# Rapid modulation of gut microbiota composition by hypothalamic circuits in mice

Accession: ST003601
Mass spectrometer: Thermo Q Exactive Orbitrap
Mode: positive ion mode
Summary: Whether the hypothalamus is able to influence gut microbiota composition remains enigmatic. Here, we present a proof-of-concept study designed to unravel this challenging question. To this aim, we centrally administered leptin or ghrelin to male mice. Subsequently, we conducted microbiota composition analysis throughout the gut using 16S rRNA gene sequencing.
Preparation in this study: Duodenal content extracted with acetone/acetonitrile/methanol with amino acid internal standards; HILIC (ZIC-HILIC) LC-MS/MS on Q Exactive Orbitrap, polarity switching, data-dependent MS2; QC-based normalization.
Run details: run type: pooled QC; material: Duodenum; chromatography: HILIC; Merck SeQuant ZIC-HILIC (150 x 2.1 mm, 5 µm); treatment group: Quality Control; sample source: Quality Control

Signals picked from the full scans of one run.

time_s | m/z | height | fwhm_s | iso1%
16 | 79.9898 | 3.8e5 | 23 | -
16 | 60.0810 | 2.9e5 | 26 | -
16 | 344.2275 | 2.7e5 | 52 | -
16 | 62.0603 | 2.2e5 | 46 | -
16 | 217.1044 | 9.2e4 | 43 | -
16 | 115.0632 | 8.9e4 | 46 | -
16 | 209.0920 | 5.6e4 | 43 | -
16 | 106.0457 | 5.6e4 | 40 | -
16 | 299.1825 | 4.8e4 | 36 | -
16 | 155.0814 | 4.1e4 | 49 | -
16 | 310.3100 | 4.0e4 | 52 | -
19 | 83.0628 | 4.1e5 | 33 | -
19 | 115.0695 | 3.0e5 | 26 | -
19 | 167.0895 | 7.1e4 | 66 | -
19 | 201.1233 | 4.3e4 | 49 | -
19 | 409.3135 | 4.1e4 | 46 | -
23 | 83.0397 | 1.5e5 | 17 | -
23 | 282.2788 | 7.9e4 | 46 | -
23 | 212.0950 | 6.6e4 | 43 | -
23 | 165.9254 | 4.4e4 | 36 | -
23 | 208.9182 | 4.2e4 | 39 | -
23 | 92.0368 | 4.0e4 | 46 | -
23 | 433.2832 | 3.9e4 | 49 | -
26 | 105.0423 | 1.0e6 | 43 | -
26 | 64.0160 | 8.8e5 | 30 | -
26 | 76.0393 | 3.7e5 | 23 | -
26 | 81.0640 | 4.7e4 | 33 | -
29 | 82.0481 | 7.1e5 | 36 | -
29 | 96.0637 | 4.2e5 | 13 | -
29 | 306.2788 | 9.0e4 | 46 | -
29 | 357.3553 | 4.8e4 | 79 | -
32 | 95.0635 | 5.6e4 | 82 | -
32 | 95.0562 | 3.8e4 | 49 | -
36 | 60.0811 | 2.9e5 | 26 | 6
39 | 72.0808 | 4.9e5 | 40 | -
39 | 95.0578 | 4.5e4 | 49 | -
39 | 114.0624 | 4.2e4 | 20 | -
39 | 330.2786 | 3.8e4 | 43 | -
42 | 108.0682 | 6.1e5 | 13 | -
42 | 123.0552 | 4.2e5 | 23 | -
42 | 298.2737 | 2.7e5 | 23 | -
42 | 108.0575 | 8.7e4 | 29 | -
42 | 440.3367 | 5.5e4 | 46 | -
42 | 406.2947 | 4.6e4 | 39 | -
42 | 166.0974 | 4.5e4 | 49 | -
42 | 195.0876 | 4.4e4 | 46 | -
42 | 166.0804 | 4.2e4 | 43 | -
55 | 369.3513 | 1.2e6 | 13 | 31
55 | 372.3106 | 1.1e6 | 13 | -
55 | 355.2841 | 1.0e6 | 13 | -
55 | 295.2264 | 2.9e5 | 10 | -
55 | 279.2317 | 2.6e5 | 13 | -
55 | 312.2894 | 2.1e5 | 23 | -
55 | 277.2161 | 1.8e5 | 20 | -
55 | 377.3204 | 1.4e5 | 17 | -
55 | 348.3106 | 5.5e4 | 30 | -
59 | 171.1492 | 1.2e6 | 17 | -
59 | 207.1591 | 9.9e5 | 26 | -
59 | 121.0648 | 9.5e5 | 13 | -
59 | 324.2895 | 7.8e5 | 17 | -
59 | 180.1019 | 7.5e5 | 17 | -
59 | 139.1118 | 6.2e5 | 10 | -
59 | 226.1437 | 5.7e5 | 20 | -
59 | 212.1282 | 4.5e5 | 10 | -
59 | 251.1852 | 3.9e5 | 20 | -
59 | 210.1125 | 3.9e5 | 23 | -
59 | 339.2528 | 3.8e5 | 10 | -
59 | 179.0637 | 3.0e5 | 17 | -
59 | 105.0699 | 2.9e5 | 20 | -
59 | 321.2421 | 2.6e5 | 20 | -
59 | 335.2214 | 2.3e5 | 17 | -
59 | 326.3051 | 1.8e5 | 20 | -
59 | 239.1640 | 1.6e5 | 17 | -
59 | 309.2058 | 1.3e5 | 13 | -
59 | 280.2633 | 1.1e5 | 30 | -
59 | 83.0496 | 9.6e4 | 13 | -
59 | 284.1856 | 9.4e4 | 30 | -
59 | 102.0549 | 8.3e4 | 65 | -
59 | 175.1318 | 6.8e4 | 30 | -
62 | 261.1266 | 9.3e5 | 10 | -
62 | 84.0574 | 8.9e5 | 20 | -
62 | 60.0447 | 8.7e5 | 17 | -
62 | 83.0582 | 7.0e5 | 17 | -
62 | 342.2384 | 6.1e5 | 10 | -
62 | 130.0500 | 4.9e5 | 13 | -
62 | 291.1701 | 3.6e5 | 10 | -
62 | 83.0403 | 3.4e5 | 17 | -
62 | 388.2536 | 2.8e5 | 23 | -
62 | 83.0807 | 2.6e5 | 56 | -
62 | 321.1477 | 2.3e5 | 10 | -
62 | 391.2843 | 2.2e5 | 13 | -
62 | 115.0865 | 2.1e5 | 36 | -
62 | 277.1546 | 1.8e5 | 20 | -
62 | 520.3302 | 1.8e5 | 23 | -
62 | 101.0710 | 1.4e5 | 20 | -
62 | 191.0849 | 1.3e5 | 10 | -
62 | 186.1489 | 1.2e5 | 27 | -
62 | 226.1647 | 9.8e4 | 30 | -
62 | 283.1747 | 8.4e4 | 23 | -
62 | 102.0662 | 5.5e4 | 76 | -
65 | 210.1488 | 1.8e6 | 13 | -
65 | 83.0578 | 4.4e5 | 82 | -
65 | 181.1335 | 3.0e5 | 20 | -
65 | 413.2756 | 2.4e5 | 10 | -
65 | 104.1070 | 2.4e5 | 23 | -
65 | 385.2441 | 2.1e5 | 13 | -
65 | 300.1916 | 1.6e5 | 13 | -
65 | 335.1963 | 1.3e5 | 13 | -
65 | 150.0775 | 7.0e4 | 36 | -
65 | 192.1383 | 6.8e4 | 13 | -
69 | 201.1233 | 1.6e6 | 13 | -
69 | 215.1389 | 1.6e6 | 13 | -
69 | 144.1019 | 4.0e5 | 17 | -
69 | 136.1121 | 2.2e5 | 13 | -
69 | 183.1491 | 1.5e5 | 10 | -
69 | 216.1958 | 1.2e5 | 23 | -
69 | 167.1179 | 9.0e4 | 13 | -
69 | 222.1488 | 6.0e4 | 27 | -
69 | 153.1027 | 5.8e4 | 33 | -
72 | 217.1181 | 5.2e5 | 17 | -
72 | 124.0756 | 2.2e5 | 75 | -
72 | 123.0851 | 2.2e5 | 13 | -
72 | 128.1070 | 1.1e5 | 59 | -
75 | 88.0393 | 9.2e5 | 23 | -
75 | 86.0600 | 6.0e5 | 20 | -
75 | 231.1337 | 3.7e5 | 49 | -
75 | 516.2984 | 3.6e5 | 26 | -
75 | 60.0810 | 3.3e5 | 30 | -
75 | 71.0604 | 3.2e5 | 10 | -
75 | 390.2843 | 3.2e5 | 23 | -
75 | 373.2580 | 2.9e5 | 17 | -
75 | 174.1276 | 2.8e5 | 20 | -
75 | 300.1803 | 2.2e5 | 23 | -
75 | 206.1021 | 1.6e5 | 13 | -
75 | 306.2786 | 1.5e5 | 49 | -
75 | 128.0704 | 1.2e5 | 33 | -
75 | 158.1175 | 9.3e4 | 52 | -
75 | 294.2271 | 8.9e4 | 82 | -
75 | 108.0808 | 8.8e4 | 13 | -
75 | 166.1225 | 7.3e4 | 17 | -
75 | 237.1483 | 7.3e4 | 33 | -
75 | 192.1053 | 7.2e4 | 13 | -
75 | 142.1226 | 7.0e4 | 122 | -
75 | 152.0818 | 7.0e4 | 118 | -
75 | 172.1331 | 6.9e4 | 36 | -
75 | 128.0819 | 5.9e4 | 20 | -
75 | 139.0502 | 4.4e4 | 13 | -
79 | 228.1592 | 4.3e5 | 13 | -
79 | 180.1016 | 4.2e5 | 13 | -
79 | 158.0963 | 3.5e5 | 13 | -
79 | 371.2422 | 2.6e5 | 13 | -
79 | 285.2167 | 2.5e5 | 13 | -
79 | 353.2318 | 2.2e5 | 13 | -
79 | 357.2630 | 2.1e5 | 13 | -
79 | 138.0912 | 2.0e5 | 26 | -
79 | 62.0603 | 1.8e5 | 26 | -
79 | 214.1436 | 1.7e5 | 16 | -
79 | 389.2529 | 1.6e5 | 16 | -
79 | 287.1962 | 1.6e5 | 29 | -
79 | 126.0913 | 1.5e5 | 49 | -
79 | 375.2735 | 1.3e5 | 16 | -
79 | 638.3457 | 1.2e5 | 13 | -
79 | 154.0861 | 1.2e5 | 23 | -
79 | 304.1741 | 9.9e4 | 13 | -
79 | 100.1120 | 7.4e4 | 20 | -
79 | 111.0917 | 4.8e4 | 33 | -
82 | 116.0706 | 1.6e6 | 125 | -
82 | 245.0951 | 1.6e6 | 10 | -
82 | 256.1540 | 6.6e5 | 13 | -
82 | 244.1541 | 6.1e5 | 16 | -
82 | 230.1385 | 5.6e5 | 20 | -
82 | 205.1069 | 5.3e5 | 19 | -
82 | 174.1124 | 4.8e5 | 20 | -
82 | 64.0160 | 3.8e5 | 46 | -
82 | 114.0914 | 2.8e5 | 39 | -
82 | 305.1856 | 2.8e5 | 10 | -
82 | 268.1540 | 2.8e5 | 16 | -
82 | 339.2525 | 2.3e5 | 13 | -
82 | 144.0807 | 1.5e5 | 26 | -
82 | 129.1020 | 1.5e5 | 19 | -
82 | 502.4977 | 7.3e4 | 118 | -
82 | 92.0369 | 5.6e4 | 20 | -
82 | 126.0660 | 5.3e4 | 29 | -
82 | 159.1240 | 4.7e4 | 20 | -
82 | 140.0705 | 4.6e4 | 39 | -
85 | 212.1490 | 1.9e6 | 16 | -
85 | 140.1069 | 1.9e6 | 16 | 7
85 | 130.1590 | 1.7e6 | 134 | -
85 | 151.0964 | 5.0e5 | 33 | -
85 | 258.1697 | 4.5e5 | 16 | -
85 | 168.1229 | 4.0e5 | 36 | -
85 | 186.1124 | 3.5e5 | 16 | -
85 | 98.0600 | 3.5e5 | 26 | -
85 | 76.0393 | 2.8e5 | 121 | -
85 | 214.1072 | 2.6e5 | 23 | -
85 | 79.9897 | 1.7e5 | 19 | -
85 | 170.1174 | 1.6e5 | 53 | -
85 | 182.0811 | 8.6e4 | 52 | -
85 | 115.0631 | 6.7e4 | 62 | -
88 | 256.1752 | 1.8e6 | 13 | -
88 | 245.1493 | 1.7e6 | 16 | -
88 | 239.1486 | 1.3e6 | 16 | -
88 | 424.3052 | 1.2e6 | 13 | 26
88 | 356.2538 | 9.7e5 | 16 | -
88 | 376.1894 | 9.1e5 | 10 | -
88 | 160.0967 | 7.8e5 | 16 | -
88 | 360.1942 | 5.2e5 | 26 | 24
88 | 176.0376 | 5.1e5 | 10 | -
88 | 273.1804 | 4.6e5 | 10 | -
88 | 300.2013 | 4.4e5 | 13 | -
88 | 146.0812 | 4.2e5 | 10 | -
88 | 158.0810 | 2.4e5 | 16 | -
88 | 144.0655 | 1.7e5 | 16 | -
88 | 118.0651 | 1.3e5 | 29 | -
88 | 260.1490 | 9.5e4 | 33 | -
92 | 149.0742 | 1.8e6 | 10 | -
92 | 79.0412 | 1.8e6 | 13 | -
92 | 372.2925 | 1.7e6 | 13 | -
92 | 342.2381 | 1.6e6 | 19 | 21
92 | 164.0816 | 1.5e6 | 13 | -
92 | 123.0483 | 1.5e6 | 13 | -
92 | 123.0198 | 1.1e6 | 16 | -
92 | 80.0492 | 1.1e6 | 13 | -
92 | 344.2274 | 8.6e5 | 10 | -
92 | 372.2486 | 7.6e5 | 16 | -
92 | 115.0500 | 6.5e5 | 13 | -
92 | 215.1388 | 4.2e5 | 13 | -
92 | 441.3066 | 3.1e5 | 13 | -
92 | 390.2048 | 2.4e5 | 16 | -
92 | 204.1230 | 1.5e5 | 26 | -
92 | 292.2268 | 1.4e5 | 26 | -
95 | 314.2069 | 1.2e6 | 13 | -
95 | 328.2224 | 1.1e6 | 16 | 18
95 | 217.1182 | 6.6e5 | 19 | -
95 | 358.2329 | 6.1e5 | 33 | -
95 | 146.0599 | 5.3e5 | 10 | -
95 | 401.2386 | 5.1e5 | 19 | -
95 | 362.1737 | 4.4e5 | 20 | -
95 | 443.2859 | 4.1e5 | 13 | -
95 | 376.2227 | 3.3e5 | 16 | -
95 | 344.2173 | 3.0e5 | 19 | -
95 | 260.1678 | 1.3e5 | 20 | -
98 | 246.1520 | 1.5e6 | 20 | 10
98 | 385.2441 | 1.1e6 | 13 | 16
98 | 302.1706 | 7.0e5 | 10 | -
98 | 152.1070 | 6.5e5 | 16 | -
98 | 377.2277 | 4.2e5 | 10 | -
98 | 325.2118 | 4.0e5 | 16 | -
98 | 406.2329 | 2.7e5 | 20 | -
98 | 755.5596 | 2.4e5 | 10 | -
101 | 427.2910 | 1.6e6 | 13 | -
101 | 187.1076 | 1.5e6 | 13 | -
101 | 357.1109 | 1.4e6 | 13 | -
101 | 139.0501 | 1.3e6 | 10 | -
101 | 404.2273 | 1.2e6 | 10 | -
101 | 718.5802 | 9.3e5 | 10 | -
101 | 193.1587 | 7.6e5 | 20 | -
101 | 388.2537 | 4.8e5 | 16 | -
101 | 401.1847 | 4.5e5 | 13 | -
101 | 208.0637 | 4.2e5 | 13 | -
101 | 202.1073 | 3.5e5 | 10 | -
101 | 373.2214 | 3.3e5 | 13 | -
101 | 230.1650 | 3.2e5 | 13 | -
101 | 198.1124 | 3.1e5 | 10 | -
101 | 223.1690 | 2.7e5 | 10 | -
101 | 232.1365 | 2.6e5 | 23 | -
101 | 400.2434 | 2.1e5 | 13 | -
101 | 445.2651 | 2.0e5 | 17 | -
101 | 135.1167 | 1.9e5 | 20 | -
101 | 229.1544 | 1.7e5 | 20 | -
101 | 299.1387 | 1.7e5 | 23 | -
101 | 318.1729 | 1.4e5 | 17 | -
101 | 802.6748 | 1.4e5 | 13 | -
101 | 387.2232 | 1.3e5 | 13 | -
101 | 274.1645 | 1.2e5 | 26 | -
105 | 542.3544 | 1.4e6 | 10 | -
105 | 417.2160 | 1.2e6 | 13 | -
105 | 363.2121 | 7.2e5 | 10 | -
105 | 227.1751 | 7.0e5 | 13 | -
105 | 243.1700 | 3.7e5 | 23 | -
105 | 316.1573 | 6.0e4 | 13 | -
105 | 153.1022 | 4.9e4 | 167 | -
108 | 376.1530 | 1.7e6 | 10 | -
108 | 484.3627 | 4.9e5 | 16 | 35
108 | 432.2798 | 4.7e5 | 16 | -
108 | 290.1164 | 3.7e5 | 13 | -
108 | 348.1582 | 3.6e5 | 13 | -
108 | 186.0760 | 2.4e5 | 10 | -
108 | 243.1336 | 1.8e5 | 13 | -
108 | 301.1752 | 1.3e5 | 23 | -
108 | 226.1647 | 3.8e4 | 17 | -
111 | 262.1645 | 1.6e6 | 13 | -
111 | 154.0498 | 9.4e5 | 13 | -
111 | 178.0895 | 7.8e5 | 13 | -
111 | 464.3001 | 5.9e5 | 13 | -
111 | 245.1493 | 5.8e5 | 13 | -
111 | 482.3303 | 4.1e5 | 10 | -
111 | 227.1388 | 3.6e5 | 13 | -
111 | 390.2349 | 3.4e5 | 13 | -
111 | 184.0967 | 2.7e5 | 23 | -
111 | 127.0866 | 2.7e5 | 16 | -
111 | 316.1320 | 2.3e5 | 13 | -
111 | 272.1311 | 2.0e5 | 23 | -
111 | 326.2069 | 1.7e5 | 13 | -
111 | 546.3090 | 1.2e5 | 13 | -
111 | 102.0549 | 9.9e4 | 46 | -
111 | 446.2374 | 9.8e4 | 13 | -
111 | 314.1706 | 8.8e4 | 20 | -
111 | 356.2172 | 8.2e4 | 20 | -
111 | 512.3431 | 8.1e4 | 39 | -
115 | 330.2018 | 1.9e6 | 13 | 16
115 | 403.2005 | 1.1e6 | 10 | -
115 | 176.0375 | 9.3e5 | 13 | -
115 | 114.0550 | 8.2e5 | 10 | -
115 | 316.1863 | 7.5e5 | 13 | -
115 | 360.1946 | 6.6e5 | 13 | -
115 | 290.1417 | 6.0e5 | 16 | 10
115 | 472.2219 | 4.8e5 | 26 | 20
115 | 224.0763 | 4.6e5 | 20 | -
115 | 295.0776 | 4.4e5 | 13 | -
115 | 411.2118 | 4.3e5 | 13 | -
115 | 88.0757 | 3.9e5 | 89 | -
115 | 247.1285 | 3.7e5 | 16 | -
115 | 154.0617 | 3.5e5 | 13 | -
115 | 436.2538 | 3.1e5 | 10 | -
115 | 434.2493 | 3.1e5 | 16 | -
115 | 358.1969 | 2.9e5 | 16 | -
115 | 234.1850 | 2.8e5 | 13 | -
115 | 185.0920 | 2.7e5 | 13 | -
115 | 218.1208 | 2.6e5 | 16 | -
115 | 277.1217 | 2.5e5 | 16 | -
115 | 230.1021 | 2.3e5 | 13 | -
115 | 416.2103 | 2.3e5 | 13 | -
115 | 208.0459 | 2.3e5 | 16 | -
115 | 362.1373 | 2.2e5 | 10 | -
115 | 199.1076 | 2.1e5 | 13 | -
115 | 457.3013 | 2.0e5 | 16 | -
115 | 390.1687 | 1.7e5 | 20 | -
115 | 469.3017 | 1.7e5 | 20 | -
115 | 473.2964 | 1.6e5 | 23 | -
115 | 433.2109 | 1.4e5 | 23 | -
115 | 501.2912 | 1.3e5 | 23 | -
115 | 459.2806 | 1.3e5 | 23 | -
115 | 208.1121 | 1.2e5 | 10 | -
115 | 241.1179 | 1.0e5 | 13 | -
115 | 148.0426 | 1.0e5 | 23 | -
115 | 457.2651 | 9.8e4 | 20 | -
115 | 231.1697 | 9.0e4 | 33 | -
115 | 335.1610 | 8.1e4 | 13 | -
115 | 372.2124 | 7.5e4 | 26 | -
115 | 209.0919 | 7.4e4 | 124 | -
115 | 138.0549 | 5.9e4 | 33 | -
115 | 206.1386 | 5.9e4 | 13 | -
118 | 314.2070 | 1.8e6 | 13 | -
118 | 208.0637 | 1.5e6 | 10 | -
118 | 286.1758 | 1.2e6 | 13 | -
118 | 176.0739 | 1.1e6 | 13 | 7
118 | 259.1650 | 3.5e5 | 20 | -
118 | 177.1637 | 3.1e5 | 10 | -
118 | 195.1743 | 3.0e5 | 10 | -
118 | 360.2123 | 2.6e5 | 16 | -
118 | 476.3060 | 2.6e5 | 13 | -
118 | 415.2546 | 2.6e5 | 26 | -
118 | 413.2390 | 2.0e5 | 13 | -
118 | 444.2225 | 2.0e5 | 13 | -
118 | 340.2226 | 2.0e5 | 13 | -
118 | 431.2321 | 1.6e5 | 13 | -
118 | 141.1134 | 1.5e5 | 16 | -
118 | 470.2962 | 1.5e5 | 13 | -
118 | 486.2884 | 1.4e5 | 20 | -
118 | 81.0422 | 1.1e5 | 69 | -
118 | 419.1955 | 8.7e4 | 19 | -
118 | 85.0664 | 8.2e4 | 49 | -
118 | 155.0814 | 7.4e4 | 39 | -
118 | 117.0739 | 6.2e4 | 157 | -
118 | 225.1232 | 5.6e4 | 33 | -
118 | 269.1492 | 5.6e4 | 33 | -
118 | 137.0710 | 4.0e4 | 59 | -
121 | 417.2338 | 8.7e5 | 13 | -
121 | 844.6864 | 7.8e5 | 16 | 49
121 | 344.2176 | 4.9e5 | 13 | -
121 | 173.1284 | 4.5e5 | 13 | -
121 | 123.0854 | 3.7e5 | 19 | -
121 | 213.1232 | 2.8e5 | 19 | -
121 | 172.0967 | 2.8e5 | 16 | -
121 | 155.1178 | 2.3e5 | 43 | -
121 | 328.1862 | 1.9e5 | 26 | -
121 | 155.1066 | 1.6e5 | 16 | -
121 | 504.2481 | 1.6e5 | 10 | -
121 | 526.2685 | 1.4e5 | 23 | -
121 | 638.3895 | 1.2e5 | 10 | -
121 | 166.1226 | 1.1e5 | 16 | -
121 | 555.3502 | 1.1e5 | 10 | -
121 | 168.1018 | 9.9e4 | 16 | -
121 | 128.0818 | 5.8e4 | 128 | -
121 | 131.1178 | 5.6e4 | 26 | -
124 | 298.0965 | 1.7e6 | 10 | -
124 | 425.2391 | 9.2e5 | 13 | 21
124 | 190.1073 | 7.0e5 | 13 | -
124 | 497.3581 | 6.9e5 | 13 | -
